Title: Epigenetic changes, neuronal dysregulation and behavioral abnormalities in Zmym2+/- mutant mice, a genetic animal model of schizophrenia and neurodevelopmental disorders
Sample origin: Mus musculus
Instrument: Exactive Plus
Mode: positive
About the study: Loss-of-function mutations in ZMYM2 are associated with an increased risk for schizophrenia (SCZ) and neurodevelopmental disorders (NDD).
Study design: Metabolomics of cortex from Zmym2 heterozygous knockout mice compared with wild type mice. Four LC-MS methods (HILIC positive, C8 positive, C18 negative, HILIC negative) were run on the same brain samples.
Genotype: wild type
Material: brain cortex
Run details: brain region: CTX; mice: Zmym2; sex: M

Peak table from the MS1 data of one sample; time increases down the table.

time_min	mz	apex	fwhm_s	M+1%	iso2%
10.24	585.566	1.1e5	5	-	-
10.25	892.679	2.5e5	4	-	-
10.25	894.683	1.0e5	5	-	-
10.25	650.610	9.7e4	4	46	-
10.26	655.565	3.2e5	4	34	-
10.26	688.601	1.3e5	3	58	-
10.26	832.680	1.2e5	4	-	-
10.26	632.635	2.1e5	3	45	-
10.27	505.499	1.4e5	6	36	-
10.28	536.541	1.0e5	5	-	-
10.28	522.526	3.6e5	6	38	-
10.28	527.481	2.1e5	5	33	-
10.29	569.435	1.3e5	33	-	-
10.29	818.721	1.1e5	3	-	-
10.29	838.716	9.9e4	7	-	-
10.29	856.725	3.2e5	6	64	18
10.30	605.513	2.2e5	9	-	-
10.30	817.717	2.1e5	4	-	-
10.30	817.655	1.1e5	5	-	-
10.31	685.438	1.5e5	32	-	-
10.31	600.558	3.7e5	9	42	-
10.31	782.606	1.1e5	4	48	-
10.31	621.488	7.8e4	8	-	-
10.31	760.623	6.9e5	3	50	17
10.32	698.630	2.5e5	6	50	-
10.32	631.529	7.6e4	9	-	-
10.33	689.571	6.4e5	6	47	-
10.33	686.442	8.4e4	33	-	-
10.33	802.669	7.5e4	4	52	-
10.33	606.516	9.3e4	6	-	-
10.34	699.591	3.2e5	4	39	-
10.34	705.545	1.9e5	6	54	27
10.34	694.636	1.9e5	4	45	-
10.34	626.574	1.2e5	8	-	-
10.34	894.697	6.8e5	3	57	25
10.34	804.685	2.4e5	4	47	21
10.37	510.526	2.4e5	8	39	-
10.37	493.499	1.6e5	8	36	-
10.37	652.662	8.0e4	5	66	-
10.38	449.155	6.2e5	258	-	-
10.38	808.621	1.5e5	6	56	-
10.38	561.362	1.2e5	4	54	-
10.38	830.603	7.1e4	6	51	-
10.38	515.481	1.7e5	8	38	-
10.38	828.687	8.6e4	6	56	-
10.39	823.665	2.1e5	4	54	-
10.39	830.699	1.3e5	6	-	-
10.39	920.713	1.3e5	4	65	28
10.39	548.539	2.0e5	6	47	-
10.39	880.679	1.2e5	3	52	-
10.39	553.497	9.3e4	6	-	-
10.40	831.704	7.4e4	6	-	-
10.42	862.713	3.0e5	4	49	17
10.42	884.712	8.2e4	5	76	-
10.43	838.715	2.3e5	5	57	-
10.43	840.729	1.4e5	4	46	-
10.43	843.670	1.6e5	5	-	-
10.43	744.594	1.4e5	3	-	-
10.43	860.641	1.0e5	5	62	-
10.44	749.551	9.4e4	3	60	-
10.44	923.830	8.2e4	4	83	-
10.45	849.679	9.2e4	3	-	-
10.45	745.598	7.6e4	3	-	-
10.45	945.812	2.4e5	4	62	23
10.46	686.646	7.3e4	4	49	-
10.47	812.655	2.6e5	4	65	-
10.47	503.481	1.4e5	4	36	-
10.47	498.526	7.9e4	5	-	-
10.48	619.529	1.6e5	10	40	-
10.48	715.587	7.2e4	8	-	-
10.48	519.515	9.0e4	6	-	-
10.48	536.542	2.5e5	6	-	-
10.48	614.573	2.3e5	22	52	-
10.48	541.497	1.4e5	6	-	-
10.48	856.717	7.3e4	5	-	-
10.51	633.581	1.4e5	4	-	-
10.51	865.677	1.0e5	3	-	-
10.52	710.631	9.1e4	11	-	-
10.54	675.592	1.3e5	5	46	-
10.55	367.321	1.5e5	5	26	-
10.55	978.572	1.4e5	4	166	-
10.56	657.581	4.3e5	4	44	-
10.56	670.636	8.5e4	6	-	-
10.56	652.625	1.4e5	5	46	-
10.56	673.555	7.5e4	4	69	-
10.57	666.641	7.6e4	3	-	-
10.57	830.663	1.8e5	3	64	33
10.58	659.596	2.1e5	4	45	-
10.58	962.682	1.2e5	4	72	-
10.58	894.694	6.8e5	3	68	19
10.58	979.672	1.9e5	3	67	-
10.58	369.337	1.3e5	15	-	-
10.58	637.614	1.1e5	4	51	-
10.59	826.672	8.4e4	7	-	-
10.59	817.612	3.3e5	4	68	-
10.59	813.660	1.3e5	5	-	-
10.60	833.585	1.0e5	4	56	-
10.60	812.657	1.7e5	5	-	-
10.61	525.544	2.0e5	6	22	-
10.61	838.607	1.6e5	4	28	-
10.61	507.515	3.6e5	5	39	-
10.62	524.540	4.7e5	6	-	-
10.62	974.759	9.8e4	5	76	-
10.63	898.727	4.6e5	4	60	20
10.63	529.496	3.3e5	5	38	-
10.63	545.472	8.7e4	5	-	-
10.64	793.558	1.2e5	3	-	-
10.64	612.594	3.4e5	5	43	-
10.64	395.353	7.5e4	11	-	-
10.65	617.549	2.1e5	4	41	-
10.65	683.596	8.6e4	4	-	-
10.66	717.578	7.9e4	2	-	-
10.68	701.606	4.6e5	4	49	13
10.68	696.651	3.2e5	4	46	15
10.68	874.655	4.2e5	5	56	17
10.68	824.657	9.2e4	5	-	-
10.69	896.637	9.9e4	5	-	-
10.69	517.497	9.0e4	7	-	-
10.69	788.654	1.1e5	4	44	-
10.70	533.530	3.5e5	5	41	-
10.70	710.667	7.7e4	5	-	-
10.70	555.512	6.3e5	5	37	8
10.70	717.603	4.3e5	6	-	-
10.70	713.649	3.5e5	5	26	-
10.70	564.572	3.5e5	5	-	-
10.70	571.487	1.6e5	5	53	-
10.71	733.577	1.6e5	6	-	-
10.71	726.661	2.0e5	6	45	-
10.72	712.646	7.0e5	5	-	-
10.72	718.606	2.0e5	6	-	-
10.73	633.544	1.4e5	9	50	-
10.73	629.592	1.3e5	9	-	-
10.74	727.622	3.0e5	4	42	12
10.74	722.667	2.1e5	4	40	-
10.74	922.728	9.3e4	3	68	-
10.74	628.589	2.4e5	9	-	-
10.74	832.716	8.6e4	4	58	-
10.78	886.727	2.7e5	4	58	18
10.78	746.701	8.4e4	6	-	-
10.79	626.610	2.1e5	9	42	-
10.79	1074.791	2.8e5	3	81	31
10.81	631.565	1.4e5	8	48	-
10.81	751.623	9.5e4	3	-	-
10.81	576.573	2.0e5	7	-	-
10.82	236.083	7.2e4	20	-	-
10.83	539.560	1.4e5	8	-	-
10.84	738.662	2.0e5	6	44	-
10.84	521.530	1.9e5	7	40	-
10.84	577.576	8.4e4	6	-	-
10.84	538.557	3.4e5	8	-	-
10.84	543.512	2.2e5	7	44	-
10.85	581.529	1.1e5	7	41	-
10.85	450.158	1.6e5	257	-	-
10.85	743.619	1.4e5	6	50	-
10.86	976.776	8.7e4	6	57	-
10.87	1050.791	3.9e5	4	64	25
10.89	715.622	1.2e5	4	-	-
10.89	710.667	8.5e4	4	50	-
10.91	569.528	1.7e5	6	-	-
10.91	564.573	3.5e5	8	-	-
10.91	531.513	2.1e5	4	40	-
10.91	526.557	1.7e5	4	47	-
10.92	509.530	1.0e5	4	-	-
10.92	547.546	8.7e4	7	-	-
10.92	578.589	1.0e5	6	39	-
10.93	642.605	2.1e5	10	-	-
10.93	647.560	1.4e5	11	44	-
10.93	842.709	1.2e5	8	71	-
10.93	847.666	1.0e5	8	67	-
10.93	685.612	8.7e4	5	-	-
10.94	643.608	9.4e4	11	-	-
10.96	703.624	9.4e4	6	57	-
10.96	698.667	8.0e4	5	-	-
10.96	901.747	2.2e5	4	30	-
10.96	687.627	1.1e5	5	38	-
10.97	645.580	1.7e5	7	-	-
10.97	900.743	3.4e5	4	-	-
10.97	640.625	2.9e5	8	-	-
10.98	1024.773	7.1e4	3	-	-
10.98	1002.790	4.9e5	4	65	22
10.98	646.584	7.8e4	7	-	-
10.99	641.628	1.3e5	7	-	-
10.99	769.633	1.1e5	6	52	-
10.99	566.623	7.6e4	8	-	-
11.00	419.352	8.0e4	51	-	-
11.01	764.677	1.4e5	5	58	-
11.01	693.545	1.0e5	6	43	-
11.01	1076.806	1.4e5	6	66	29
11.01	752.677	1.3e5	7	52	-
11.02	688.590	9.2e4	6	41	-
11.02	1026.790	1.2e5	4	77	-
11.02	757.633	1.0e5	5	53	-
11.05	552.573	7.5e5	5	40	9
11.05	557.528	4.3e5	6	44	8
11.05	535.546	3.4e5	5	40	-
11.05	573.502	1.2e5	6	47	-
11.06	724.682	4.8e5	3	52	16
11.06	745.607	8.0e4	2	60	-
11.07	729.638	7.0e5	3	45	13
11.07	738.698	1.2e5	3	49	-
11.08	545.528	9.7e4	6	-	-
11.09	740.677	5.7e5	5	51	14
11.09	745.636	3.4e5	5	47	14
11.09	1052.806	2.7e5	6	71	27
11.09	856.725	1.5e5	6	59	-
11.09	861.680	1.2e5	7	66	-
11.09	761.607	1.0e5	5	-	-
11.09	425.400	7.3e4	34	-	-
11.09	1028.806	3.9e5	4	70	25
11.09	300.290	7.9e4	204	-	-
11.10	708.724	7.5e4	5	53	-
11.11	599.518	1.3e5	5	-	-
11.11	540.572	9.4e4	6	-	-
11.12	583.543	4.0e5	5	40	9
11.12	592.604	2.2e5	5	-	-
11.12	600.521	8.2e4	10	48	-
11.12	561.561	2.4e5	5	48	-
11.12	661.575	1.5e5	6	-	-
11.13	978.790	1.6e5	4	76	-
11.13	656.620	3.3e5	7	42	-
11.13	790.693	8.1e4	6	45	-
11.14	853.683	1.6e5	3	64	-
11.14	399.251	1.5e5	270	28	-
11.14	868.723	9.0e4	4	66	-
11.14	662.578	7.5e4	6	-	-
11.14	894.736	7.7e4	5	-	-
11.17	778.693	1.9e5	5	-	-
11.18	783.649	1.2e5	5	-	-
11.18	779.696	1.0e5	5	-	-
11.18	787.623	1.2e5	4	-	-
11.19	771.648	3.1e5	5	53	16
11.19	766.693	5.0e5	5	53	-
11.21	604.604	1.8e5	7	51	-
11.21	609.559	8.0e4	6	-	-
11.21	660.599	7.4e4	9	-	-
11.21	654.641	3.0e5	9	46	-
11.21	760.652	1.1e5	6	-	-
11.22	754.693	4.0e5	5	-	-
11.22	339.346	2.1e5	294	-	-
11.22	659.596	1.6e5	8	-	-
11.23	759.649	2.2e5	5	-	-
11.23	302.306	1.5e5	76	-	-
11.23	278.233	8.9e4	101	-	-
11.23	258.280	8.4e4	184	-	-
11.23	775.623	7.6e4	6	58	-
11.23	566.588	4.2e5	6	46	10
11.23	755.696	2.1e5	6	29	-
11.23	571.543	2.1e5	7	-	-
11.23	549.561	2.0e5	5	-	-
11.23	331.340	1.2e5	74	-	-
11.24	885.675	1.3e5	4	72	-
11.24	870.740	2.3e5	7	63	-
11.24	1005.809	2.0e5	7	37	-
11.25	572.547	9.4e4	6	-	-
11.26	1004.806	2.9e5	7	-	-
11.26	875.696	1.7e5	7	-	-
11.26	761.589	9.6e4	35	-	-
11.27	876.699	9.9e4	8	-	-
11.27	330.337	5.2e5	85	-	-
11.27	1078.822	2.5e5	7	77	34
11.27	458.348	1.8e5	67	-	-
11.27	399.347	1.1e5	260	-	-
11.27	458.276	8.5e4	200	-	-
11.28	359.372	7.7e4	80	-	-
11.30	370.295	1.1e5	55	-	-
11.30	592.604	2.9e5	7	-	-
11.30	670.635	1.3e5	17	54	-
11.30	554.588	1.9e5	4	34	-
11.30	804.709	9.7e4	6	52	-
11.30	892.718	7.8e4	4	-	-
11.31	1030.822	4.7e5	6	66	26
11.31	559.543	1.4e5	5	38	-
11.31	597.559	1.2e5	6	42	-
11.31	793.212	8.2e4	3	-	-
11.32	798.668	1.8e5	5	-	-
11.33	797.664	3.4e5	5	-	-
11.34	792.709	5.1e5	5	55	-
11.34	813.635	1.2e5	4	58	-
11.36	780.709	6.1e5	5	55	-
11.36	785.664	3.7e5	5	51	16
11.36	801.638	1.5e5	5	64	-
11.36	673.611	1.1e5	6	43	-
11.36	1054.822	3.4e5	3	74	-
11.36	721.577	1.1e5	5	-	-
11.38	668.657	1.8e5	8	54	-
11.38	716.621	1.4e5	5	44	-
11.38	553.391	7.4e4	122	-	-
11.39	790.642	1.2e5	5	40	-
11.40	773.664	5.8e5	5	52	15
11.40	789.640	2.1e5	5	-	-
11.40	684.651	9.6e4	16	-	-
11.41	769.712	5.4e5	5	27	-
11.41	442.302	3.2e5	245	-	-
11.41	414.322	1.6e5	53	-	-
11.41	570.439	1.0e5	203	-	-
11.41	1056.837	1.8e5	4	84	26
11.42	358.368	2.7e5	110	-	-
11.42	1080.837	1.1e5	3	69	-
11.42	421.322	1.5e5	126	-	-
11.42	546.401	1.1e5	55	-	-
11.42	844.741	7.5e4	13	-	-
11.43	590.428	7.5e4	51	-	-
11.44	580.604	5.6e5	7	44	10
11.44	585.559	2.9e5	6	38	-
11.44	563.577	2.5e5	5	37	-
11.44	457.272	2.5e5	204	-	-
11.44	601.534	9.0e4	5	45	-
11.44	868.739	8.9e4	3	57	-
11.45	451.362	3.0e5	261	-	-
11.45	839.653	8.6e4	5	-	-
11.45	818.724	2.8e5	5	58	-
11.46	823.680	1.9e5	5	60	17
11.46	1006.822	4.6e5	3	65	22
11.46	502.375	1.5e5	68	-	-
11.47	812.684	2.1e5	5	29	-
11.47	827.653	1.2e5	5	67	-
11.47	568.604	1.1e5	5	-	-
11.47	286.311	8.4e4	74	-	-
11.47	898.772	1.6e5	13	63	25
11.47	573.559	9.0e4	5	38	-
11.47	627.550	8.1e4	5	-	-
11.47	628.553	7.3e4	23	-	-
11.48	606.619	6.3e5	5	43	-
11.48	806.724	5.4e5	5	57	-
11.48	811.680	3.7e5	5	-	-
11.48	611.575	2.7e5	5	49	-
11.48	620.635	1.6e5	4	51	-
11.48	903.727	1.2e5	11	53	-
11.50	589.593	1.2e5	6	-	-
11.50	973.727	5.0e5	4	78	26
11.50	982.787	1.8e5	4	80	37
11.51	815.654	2.9e5	5	-	-
11.51	989.701	2.9e5	3	74	27
11.52	608.671	7.4e4	7	-	-
11.53	816.657	1.6e5	5	-	-
11.54	787.680	5.8e5	5	-	-
11.54	804.657	1.3e5	4	41	-
11.54	894.756	1.9e5	4	73	-
11.54	899.711	1.5e5	4	55	-
11.55	788.683	3.2e5	5	31	-
11.55	682.672	2.4e5	7	-	-
11.55	803.654	2.2e5	5	-	-
11.55	784.731	1.7e5	5	-	-
11.55	687.627	1.3e5	6	-	-
11.55	632.635	7.3e4	7	-	-
11.55	1032.837	4.5e5	4	61	-
11.56	683.675	1.1e5	6	-	-
11.57	688.630	7.1e4	6	-	-
11.57	371.316	3.4e5	312	-	-
11.57	382.301	9.6e4	177	-	-
11.59	944.772	5.8e5	4	66	27
11.59	949.727	3.3e5	3	72	26
11.59	958.788	1.2e5	4	78	-
11.59	896.771	1.9e5	4	57	-
11.59	965.701	1.7e5	3	69	24
11.60	832.741	1.7e5	6	61	-
11.60	994.788	9.0e4	3	79	-
11.60	837.696	1.1e5	6	51	-
11.62	594.620	3.9e5	6	49	-
11.62	599.575	1.7e5	6	41	-
11.62	925.727	1.4e5	6	67	-
11.63	1059.857	1.5e5	5	-	-
11.63	577.593	1.4e5	6	-	-
11.63	920.772	2.0e5	6	73	33
11.63	870.755	8.7e4	5	50	-
11.64	841.669	2.6e5	5	62	25
11.64	719.575	2.5e5	3	55	-
11.64	1058.853	2.2e5	4	-	-
11.64	735.548	8.2e4	3	73	-
11.64	825.696	7.2e5	5	53	17
11.64	714.619	2.3e5	3	62	22
11.64	728.635	1.0e5	3	66	-
11.65	256.264	1.2e5	296	-	-
11.66	620.635	1.8e5	7	50	-
11.66	809.744	6.9e5	6	-	-
11.67	814.699	3.7e5	5	30	-
11.67	829.669	2.7e5	5	58	26
11.67	970.787	1.7e5	5	-	-
11.67	243.942	1.1e5	228	-	-
11.67	976.747	7.6e4	4	-	-
11.67	587.575	9.9e4	4	-	-
11.68	813.695	7.2e5	5	-	-
11.68	582.619	1.4e5	6	47	-
11.68	971.790	1.2e5	4	37	-
11.68	975.742	1.1e5	3	-	-
11.69	811.759	2.8e5	5	-	-
11.70	236.062	7.5e4	18	-	-
11.71	802.699	5.8e5	4	31	-
11.71	817.670	4.2e5	4	56	23
11.71	812.763	8.4e4	4	-	-
11.71	696.687	2.8e5	6	46	-
11.71	951.742	1.0e5	4	59	-
11.72	946.787	1.8e5	4	69	-
11.72	701.643	1.3e5	6	50	-
11.73	287.968	9.6e4	208	-	-
11.73	926.801	8.9e4	13	-	-
11.74	863.692	4.7e5	3	68	23
11.74	901.652	3.3e5	3	64	25
11.74	1084.868	7.6e4	4	-	-
11.75	846.756	4.0e5	11	-	-
